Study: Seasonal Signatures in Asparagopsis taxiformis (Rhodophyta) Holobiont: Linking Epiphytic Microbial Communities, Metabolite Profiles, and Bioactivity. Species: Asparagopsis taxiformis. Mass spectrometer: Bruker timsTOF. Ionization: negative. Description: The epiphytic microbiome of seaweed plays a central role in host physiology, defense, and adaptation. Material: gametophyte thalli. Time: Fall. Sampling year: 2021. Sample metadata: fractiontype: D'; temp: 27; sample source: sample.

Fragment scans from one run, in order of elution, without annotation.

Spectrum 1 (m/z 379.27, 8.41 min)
176.14|100

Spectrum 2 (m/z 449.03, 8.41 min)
363.19|100

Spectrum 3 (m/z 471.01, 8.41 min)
136.88|63 / 138.88|100 / 391.25|33 / 409.26|31

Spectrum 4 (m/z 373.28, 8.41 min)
199.14|21 / 231.14|14 / 325.27|17 / 373.28|100

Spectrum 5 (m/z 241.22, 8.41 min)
241.22|100

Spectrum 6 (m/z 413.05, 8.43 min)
255.23|100

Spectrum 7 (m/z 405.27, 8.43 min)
134.98|31 / 151.99|22 / 241.22|20 / 389.24|25 / 389.26|56 /
389.31|23 / 405.27|100

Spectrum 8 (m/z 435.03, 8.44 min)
434.33|100

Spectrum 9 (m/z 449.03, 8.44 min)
101.10|80 / 363.18|73 / 405.11|100

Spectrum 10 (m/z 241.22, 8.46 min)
223.21|2 / 241.22|100

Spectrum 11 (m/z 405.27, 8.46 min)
241.22|40 / 389.26|100 / 405.11|42 / 405.27|47

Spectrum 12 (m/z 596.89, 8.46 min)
126.90|100 / 184.82|33 / 184.86|37 / 227.20|36

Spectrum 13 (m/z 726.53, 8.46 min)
126.90|100 / 278.80|12 / 288.30|11 / 323.93|12 / 324.93|15 /
326.93|22 / 388.82|22 / 390.81|18 / 402.85|48 / 404.84|77 /
406.84|47 / 482.77|15 / 484.77|49 / 486.77|22 / 564.68|26 /
565.68|14 / 566.68|16 / 646.60|15

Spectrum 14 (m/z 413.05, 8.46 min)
255.23|100

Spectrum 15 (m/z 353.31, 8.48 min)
335.30|12 / 353.31|100

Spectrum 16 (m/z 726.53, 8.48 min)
126.91|100 / 324.93|8 / 388.81|19 / 390.81|10 / 402.85|15 /
403.85|11 / 404.84|49 / 405.85|7 / 406.81|10 / 406.84|20 /
484.76|19 / 486.77|16 / 562.67|10 / 564.68|10

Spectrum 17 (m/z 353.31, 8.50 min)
335.30|8 / 353.31|100

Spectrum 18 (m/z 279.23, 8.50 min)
279.23|100

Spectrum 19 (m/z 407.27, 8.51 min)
389.26|100 / 390.26|26 / 407.27|53

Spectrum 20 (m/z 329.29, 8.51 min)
311.28|7 / 329.29|100

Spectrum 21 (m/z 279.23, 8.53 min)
279.23|100

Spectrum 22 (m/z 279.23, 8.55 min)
279.23|100

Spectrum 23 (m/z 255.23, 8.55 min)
255.23|100

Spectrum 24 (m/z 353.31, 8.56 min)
309.32|10 / 353.31|100

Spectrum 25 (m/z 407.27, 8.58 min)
389.25|100 / 390.26|67 / 407.27|64

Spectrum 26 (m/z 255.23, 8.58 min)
255.23|100

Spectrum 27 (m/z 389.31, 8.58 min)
329.29|100

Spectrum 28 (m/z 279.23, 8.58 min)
279.23|100

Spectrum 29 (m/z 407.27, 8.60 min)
389.26|100 / 390.26|17 / 407.27|28

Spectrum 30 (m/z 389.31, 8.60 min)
388.31|100

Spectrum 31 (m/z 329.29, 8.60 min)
269.25|6 / 311.28|7 / 312.28|5 / 313.26|8 / 329.29|100

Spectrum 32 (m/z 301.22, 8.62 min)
241.22|32 / 301.22|100

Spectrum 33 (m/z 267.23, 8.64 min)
206.16|100 / 267.23|87

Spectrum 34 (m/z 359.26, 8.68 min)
359.26|100

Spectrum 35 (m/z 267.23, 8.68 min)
206.16|77 / 267.23|100

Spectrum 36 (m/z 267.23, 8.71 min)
207.17|44 / 267.23|100

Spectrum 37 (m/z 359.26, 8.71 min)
301.22|25 / 359.26|100

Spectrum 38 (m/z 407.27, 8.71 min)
126.90|8 / 196.91|10 / 389.25|100 / 390.26|28 / 407.26|35

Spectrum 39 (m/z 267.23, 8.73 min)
206.17|19 / 267.22|17 / 267.23|100

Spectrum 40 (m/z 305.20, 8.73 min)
126.90|14 / 162.10|13 / 219.09|100 / 220.09|22 / 289.17|81 /
290.16|12 / 305.20|70

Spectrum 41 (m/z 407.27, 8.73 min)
389.25|100 / 390.26|29 / 391.24|15 / 407.26|22

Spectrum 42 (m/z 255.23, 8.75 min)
255.23|100

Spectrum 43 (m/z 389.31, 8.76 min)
328.28|100

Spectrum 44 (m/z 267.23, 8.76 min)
267.23|100

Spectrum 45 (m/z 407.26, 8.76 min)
152.97|10 / 389.25|100 / 390.26|30 / 407.27|31

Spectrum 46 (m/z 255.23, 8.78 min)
255.23|100

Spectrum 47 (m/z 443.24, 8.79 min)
230.00|60 / 443.31|100

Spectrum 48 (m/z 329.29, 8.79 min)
295.25|3 / 311.28|12 / 312.28|3 / 313.26|4 / 329.29|100

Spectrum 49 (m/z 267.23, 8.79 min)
205.16|18 / 206.16|15 / 267.23|100

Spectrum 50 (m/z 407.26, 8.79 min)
175.08|8 / 389.25|100 / 390.26|49 / 391.25|19 / 407.26|29

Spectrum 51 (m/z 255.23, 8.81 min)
255.23|100

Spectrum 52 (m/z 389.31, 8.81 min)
329.28|100

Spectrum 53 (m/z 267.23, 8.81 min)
267.22|21 / 267.23|100

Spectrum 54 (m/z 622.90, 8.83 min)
126.90|100 / 153.00|66 / 255.23|88

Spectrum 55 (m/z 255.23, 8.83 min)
236.21|4 / 255.23|100 / 255.36|4

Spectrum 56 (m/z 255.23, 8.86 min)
255.23|100

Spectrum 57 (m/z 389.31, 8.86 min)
329.29|100

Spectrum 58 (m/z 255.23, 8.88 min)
237.22|1 / 255.23|100

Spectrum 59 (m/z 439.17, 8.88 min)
126.90|100

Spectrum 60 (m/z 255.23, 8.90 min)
237.22|1 / 255.23|100 / 255.25|1

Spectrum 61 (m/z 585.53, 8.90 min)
255.23|100 / 256.24|14 / 257.24|1

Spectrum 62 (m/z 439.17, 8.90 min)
112.99|6 / 126.91|100

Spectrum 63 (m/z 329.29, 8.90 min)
221.16|3 / 255.24|4 / 311.28|12 / 313.26|8 / 329.26|4 /
329.29|100

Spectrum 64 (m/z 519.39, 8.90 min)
473.39|100

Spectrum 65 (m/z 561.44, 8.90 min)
255.21|1 / 255.23|100 / 256.24|13 / 303.23|3 / 305.20|5 /
306.20|2 / 399.05|1

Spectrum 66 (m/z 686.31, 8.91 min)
126.90|100 / 255.23|46 / 278.81|25 / 408.27|20 / 641.57|32

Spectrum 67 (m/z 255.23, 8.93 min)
237.22|1 / 255.23|100 / 255.25|2

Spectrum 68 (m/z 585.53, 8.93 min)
255.23|100 / 256.24|15 / 257.24|1

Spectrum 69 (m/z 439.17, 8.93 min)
126.91|100 / 256.24|4

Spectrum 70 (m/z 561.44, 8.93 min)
255.20|1 / 255.23|100 / 256.24|20 / 257.24|1 / 303.23|2 /
305.19|4 / 456.70|1

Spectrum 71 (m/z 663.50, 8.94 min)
126.90|12 / 186.86|2 / 187.06|3 / 255.23|100 / 256.24|9 /
378.30|2 / 407.26|53 / 407.30|2 / 408.27|16 / 409.27|3 /
618.48|3

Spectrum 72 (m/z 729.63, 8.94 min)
126.91|8 / 255.21|1 / 255.23|100 / 256.24|15 / 257.24|2 /
430.68|1 / 473.39|5

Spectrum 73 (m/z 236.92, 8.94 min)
216.91|100 / 218.91|90 / 221.07|58 / 236.91|45

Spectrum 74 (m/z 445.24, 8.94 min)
366.15|100 / 367.17|79
